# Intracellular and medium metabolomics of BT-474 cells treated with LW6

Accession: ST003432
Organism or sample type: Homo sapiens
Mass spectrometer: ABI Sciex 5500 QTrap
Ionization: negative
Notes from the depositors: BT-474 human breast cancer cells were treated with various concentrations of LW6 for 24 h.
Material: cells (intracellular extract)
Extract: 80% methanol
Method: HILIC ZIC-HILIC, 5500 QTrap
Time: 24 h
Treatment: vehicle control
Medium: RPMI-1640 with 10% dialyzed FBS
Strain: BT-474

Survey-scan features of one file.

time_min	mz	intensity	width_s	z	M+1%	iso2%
7.19	120.012	4.0e4	23	-	-	-
7.19	408.011	4.5e3	9	-	-	-
7.22	408.011	4.5e3	11	-	-	-
7.25	78.960	1.1e4	13	-	-	-
7.27	120.012	2.0e4	47	-	-	-
7.41	408.011	1.2e3	11	-	-	-
7.41	408.011	1.0e3	7	-	-	-
7.43	78.960	7.2e3	10	-	-	-
7.46	115.004	7.9e6	13	-	-	-
7.46	71.014	3.3e6	15	-	-	-
7.49	71.014	8.2e5	11	-	-	-
7.54	408.011	2.0e3	5	-	-	-
7.57	408.011	9.0e3	9	-	-	-
7.59	408.011	6.9e3	8	-	-	-
7.62	78.960	4.1e3	11	-	-	-
7.90	408.011	5.7e3	13	-	-	-
7.90	78.960	4.9e3	13	-	-	-
7.90	408.011	1.8e3	8	-	-	-
7.93	87.009	9.8e3	28	-	-	-
7.93	408.011	6.5e3	8	-	-	-
7.93	426.020	3.4e3	13	-	-	-
7.96	408.011	6.1e3	7	-	-	-
8.04	408.011	2.6e3	6	-	-	-
8.12	78.960	8.2e3	11	-	-	-
8.17	71.014	3.7e4	26	-	-	-
8.17	78.960	6.9e3	12	-	-	-
8.22	78.960	8.9e3	14	-	-	-
8.22	408.011	1.0e3	6	-	-	-
8.49	78.960	1.7e3	12	-	-	-
8.76	408.011	5.2e2	32	-	-	-
8.78	111.009	6.7e6	24	-	-	-
8.78	173.009	5.9e5	23	-	-	-
8.83	78.960	4.5e3	9	-	-	-
8.87	78.960	4.2e3	5	-	-	-
9.00	78.960	8.8e2	8	-	-	-
12.88	156.078	1.2e5	20	-	-	-
12.91	131.083	1.8e6	20	-	-	-
14.13	173.009	1.6e4	75	-	-	-
